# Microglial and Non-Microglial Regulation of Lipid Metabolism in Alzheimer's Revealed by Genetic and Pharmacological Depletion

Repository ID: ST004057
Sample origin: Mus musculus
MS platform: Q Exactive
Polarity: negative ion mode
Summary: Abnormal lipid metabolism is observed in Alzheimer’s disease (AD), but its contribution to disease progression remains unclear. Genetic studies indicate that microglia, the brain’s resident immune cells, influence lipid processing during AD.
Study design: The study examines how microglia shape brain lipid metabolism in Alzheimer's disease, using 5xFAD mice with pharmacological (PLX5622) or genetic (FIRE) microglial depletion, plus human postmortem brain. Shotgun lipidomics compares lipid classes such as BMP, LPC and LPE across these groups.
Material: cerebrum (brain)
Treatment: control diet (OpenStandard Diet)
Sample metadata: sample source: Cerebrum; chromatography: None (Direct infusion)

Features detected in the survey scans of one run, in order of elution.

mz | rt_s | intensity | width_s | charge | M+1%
585.507 | 91 | 2.4e4 | 5 | - | -
719.466 | 91 | 2.2e4 | 16 | - | -
790.479 | 91 | 2.2e4 | 8 | - | -
719.398 | 91 | 2.2e4 | 8 | - | -
976.782 | 91 | 2.2e4 | 18 | - | -
763.000 | 91 | 2.2e4 | 3 | - | -
957.128 | 91 | 2.1e4 | 6 | - | -
662.338 | 91 | 2.1e4 | 4 | - | -
623.295 | 91 | 1.8e4 | 5 | - | -
675.484 | 91 | 1.7e4 | 11 | - | -
685.515 | 91 | 1.7e4 | 6 | - | -
787.394 | 91 | 1.5e4 | 4 | - | -
957.786 | 91 | 1.4e4 | 5 | - | -
979.130 | 91 | 3.8e4 | 10 | - | -
593.492 | 91 | 3.5e4 | 5 | - | -
776.557 | 91 | 3.3e4 | 15 | - | -
710.468 | 91 | 3.0e4 | 12 | - | -
751.503 | 91 | 2.7e4 | 6 | - | -
620.919 | 91 | 2.7e4 | 7 | - | -
558.312 | 91 | 2.4e4 | 4 | - | -
582.516 | 91 | 2.4e4 | 9 | - | -
728.511 | 91 | 2.3e4 | 10 | - | -
802.406 | 91 | 2.3e4 | 5 | - | -
918.489 | 91 | 2.3e4 | 5 | - | -
993.421 | 91 | 1.7e4 | 9 | - | -
791.933 | 92 | 2.0e4 | 7 | - | -
720.516 | 93 | 2.1e4 | 23 | - | -
603.249 | 93 | 1.2e4 | 3 | - | -
892.423 | 93 | 2.2e4 | 9 | - | -
983.917 | 93 | 1.8e4 | 9 | - | -
789.526 | 93 | 1.5e4 | 4 | - | -
644.473 | 95 | 3.3e4 | 10 | - | -
615.466 | 95 | 3.1e4 | 9 | - | -
974.552 | 95 | 3.0e4 | 9 | - | -
829.461 | 95 | 2.7e4 | 8 | - | -
618.329 | 95 | 2.6e4 | 6 | - | -
883.924 | 95 | 2.5e4 | 14 | - | -
613.539 | 95 | 2.0e4 | 11 | - | -
983.810 | 95 | 2.0e4 | 5 | - | -
833.928 | 95 | 1.9e4 | 17 | - | -
712.483 | 95 | 1.7e4 | 11 | - | -
601.950 | 95 | 1.6e4 | 8 | - | -
755.577 | 95 | 1.6e4 | 8 | - | -
574.954 | 95 | 1.4e4 | 5 | - | -
749.492 | 95 | 5.8e4 | 11 | - | -
827.941 | 95 | 2.2e4 | 17 | - | -
774.496 | 95 | 1.8e4 | 2 | - | -
586.493 | 95 | 1.4e4 | 8 | - | -
790.551 | 96 | 5.8e4 | 12 | - | -
784.985 | 96 | 3.4e4 | 11 | - | -
762.999 | 96 | 2.9e4 | 12 | - | -
821.544 | 96 | 2.8e4 | 8 | - | -
774.935 | 96 | 2.5e4 | 3 | - | -
806.529 | 96 | 2.4e4 | 12 | - | -
664.345 | 96 | 2.2e4 | 13 | - | -
943.425 | 96 | 2.0e4 | 8 | - | -
838.539 | 96 | 2.0e4 | 24 | - | -
605.455 | 96 | 1.9e4 | 6 | - | -
746.485 | 96 | 1.9e4 | 7 | - | -
588.505 | 96 | 1.7e4 | 4 | - | -
628.909 | 96 | 1.6e4 | 8 | - | -
585.451 | 96 | 1.6e4 | 4 | - | -
834.485 | 97 | 2.7e4 | 21 | - | -
678.402 | 97 | 2.4e4 | 21 | - | -
711.475 | 97 | 2.2e4 | 16 | - | -
734.970 | 97 | 2.1e4 | 14 | - | -
807.548 | 97 | 2.0e4 | 4 | - | -
712.985 | 97 | 1.7e4 | 5 | - | -
675.398 | 97 | 1.6e4 | 11 | - | -
845.608 | 97 | 1.5e4 | 3 | - | -
940.827 | 97 | 1.3e4 | 7 | - | -
710.970 | 98 | 2.3e4 | 12 | - | -
776.506 | 102 | 3.7e4 | 9 | - | -
974.829 | 102 | 2.5e4 | 14 | - | -
860.589 | 102 | 6.0e4 | 6 | - | -
754.572 | 102 | 6.0e4 | 4 | - | -
726.438 | 102 | 6.0e4 | 3 | - | -
866.502 | 102 | 5.9e4 | 7 | - | -
794.567 | 102 | 5.9e4 | 5 | 1 | 54
725.993 | 102 | 5.8e4 | 2 | - | -
724.498 | 102 | 5.8e4 | 5 | - | -
882.847 | 102 | 5.7e4 | 6 | - | -
879.497 | 102 | 5.7e4 | 7 | - | -
997.824 | 102 | 5.6e4 | 4 | - | -
744.552 | 102 | 5.6e4 | 7 | 1 | 61
567.272 | 102 | 5.2e4 | 6 | - | -
760.484 | 102 | 5.2e4 | 5 | 2 | 104
562.518 | 102 | 5.1e4 | 5 | - | -
700.536 | 102 | 5.0e4 | 5 | - | -
613.301 | 102 | 5.0e4 | 2 | - | -
733.413 | 102 | 5.0e4 | 5 | 1 | 46
704.405 | 102 | 5.0e4 | 7 | - | -
826.676 | 102 | 4.9e4 | 4 | 1 | 51
910.550 | 102 | 4.9e4 | 5 | - | -
788.523 | 102 | 4.8e4 | 4 | 1 | 63
593.492 | 102 | 4.8e4 | 6 | - | -
786.562 | 102 | 4.6e4 | 5 | - | -
844.605 | 102 | 4.5e4 | 7 | - | -
623.466 | 102 | 4.4e4 | 6 | - | -
599.319 | 102 | 4.4e4 | 5 | - | -
773.993 | 102 | 4.3e4 | 13 | - | -
784.484 | 102 | 4.2e4 | 6 | 2 | 70
824.659 | 102 | 4.1e4 | 2 | - | -
809.612 | 102 | 4.0e4 | 19 | - | -
741.941 | 102 | 3.9e4 | 10 | - | -
842.588 | 102 | 3.9e4 | 6 | - | -
634.946 | 102 | 3.9e4 | 6 | - | -
593.407 | 102 | 3.9e4 | 4 | - | -
909.927 | 102 | 3.9e4 | 9 | - | -
655.549 | 102 | 3.9e4 | 8 | - | -
617.329 | 102 | 3.7e4 | 6 | - | -
812.659 | 102 | 3.7e4 | 5 | - | -
957.128 | 102 | 3.6e4 | 8 | - | -
914.531 | 102 | 3.6e4 | 5 | - | -
572.429 | 102 | 3.6e4 | 5 | - | -
772.986 | 102 | 3.5e4 | 6 | - | -
795.548 | 102 | 3.5e4 | 19 | - | -
782.495 | 102 | 3.5e4 | 11 | - | -
644.473 | 102 | 3.4e4 | 6 | - | -
655.309 | 102 | 3.4e4 | 4 | - | -
678.402 | 102 | 3.3e4 | 13 | - | -
589.460 | 102 | 3.3e4 | 13 | - | -
850.548 | 102 | 3.3e4 | 5 | - | -
758.531 | 102 | 3.3e4 | 8 | - | -
931.537 | 102 | 3.2e4 | 5 | - | -
800.541 | 102 | 3.2e4 | 18 | - | -
943.424 | 102 | 3.1e4 | 7 | - | -
942.419 | 102 | 3.1e4 | 6 | - | -
584.416 | 102 | 2.9e4 | 7 | - | -
861.231 | 102 | 2.9e4 | 8 | - | -
884.598 | 102 | 2.9e4 | 3 | - | -
893.619 | 102 | 2.8e4 | 6 | - | -
569.308 | 102 | 2.8e4 | 13 | - | -
596.469 | 102 | 2.8e4 | 7 | - | -
785.551 | 102 | 2.7e4 | 6 | - | -
874.927 | 102 | 2.7e4 | 18 | - | -
740.009 | 102 | 2.7e4 | 3 | - | -
720.516 | 102 | 2.7e4 | 17 | - | -
760.440 | 102 | 2.7e4 | 7 | - | -
838.538 | 102 | 2.7e4 | 6 | - | -
783.435 | 102 | 2.6e4 | 8 | - | -
613.539 | 102 | 2.6e4 | 6 | - | -
664.425 | 102 | 2.6e4 | 19 | - | -
813.446 | 102 | 2.6e4 | 4 | - | -
678.463 | 102 | 2.6e4 | 5 | - | -
672.505 | 102 | 2.6e4 | 5 | - | -
582.516 | 102 | 2.6e4 | 7 | - | -
717.524 | 102 | 2.5e4 | 12 | - | -
756.589 | 102 | 2.5e4 | 5 | - | -
703.192 | 102 | 2.5e4 | 8 | - | -
587.344 | 102 | 2.5e4 | 4 | - | -
564.278 | 102 | 2.5e4 | 4 | - | -
815.419 | 102 | 2.4e4 | 7 | - | -
791.935 | 102 | 2.4e4 | 11 | - | -
968.845 | 102 | 2.3e4 | 10 | - | -
724.944 | 102 | 2.3e4 | 13 | - | -
892.641 | 102 | 2.2e4 | 4 | - | -
901.527 | 102 | 2.2e4 | 7 | - | -
777.362 | 102 | 2.2e4 | 8 | - | -
621.450 | 102 | 2.1e4 | 7 | - | -
929.132 | 102 | 2.1e4 | 3 | - | -
658.947 | 103 | 2.4e4 | 2 | - | -
734.939 | 103 | 2.0e4 | 6 | - | -
575.954 | 103 | 2.0e4 | 7 | - | -
924.922 | 104 | 3.1e4 | 13 | - | -
750.934 | 104 | 2.3e4 | 12 | - | -
683.499 | 104 | 2.3e4 | 5 | - | -
990.922 | 104 | 2.2e4 | 9 | - | -
740.940 | 104 | 2.1e4 | 5 | - | -
867.929 | 104 | 1.7e4 | 5 | - | -
563.301 | 104 | 2.7e4 | 4 | - | -
620.919 | 104 | 2.7e4 | 10 | - | -
647.463 | 104 | 2.7e4 | 6 | - | -
809.430 | 104 | 2.6e4 | 8 | 1 | 64
577.453 | 104 | 2.2e4 | 6 | - | -
773.398 | 104 | 2.1e4 | 5 | - | -
843.592 | 104 | 2.1e4 | 10 | - | -
708.944 | 104 | 1.9e4 | 5 | - | -
640.946 | 104 | 1.7e4 | 3 | - | -
722.468 | 104 | 1.7e4 | 3 | - | -
759.434 | 104 | 1.6e4 | 10 | - | -
655.419 | 104 | 1.3e4 | 4 | - | -
658.938 | 105 | 2.6e4 | 12 | - | -
551.953 | 105 | 1.6e4 | 3 | - | -
712.986 | 105 | 1.5e4 | 4 | - | -
817.932 | 105 | 2.2e4 | 13 | - | -
976.926 | 105 | 1.5e4 | 9 | - | -
812.541 | 106 | 4.5e4 | 4 | - | -
587.502 | 106 | 3.5e4 | 6 | - | -
559.471 | 106 | 3.3e4 | 14 | - | -
938.830 | 106 | 3.2e4 | 7 | - | -
583.471 | 106 | 3.0e4 | 13 | - | -
893.428 | 106 | 2.8e4 | 12 | - | -
571.349 | 106 | 1.9e4 | 4 | - | -
679.358 | 106 | 2.7e4 | 14 | - | -
608.283 | 106 | 2.4e4 | 7 | - | -
566.521 | 106 | 1.8e4 | 9 | - | -
941.802 | 108 | 3.1e4 | 16 | 1 | 56
580.270 | 108 | 2.5e4 | 7 | - | -
579.276 | 108 | 2.5e4 | 7 | - | -
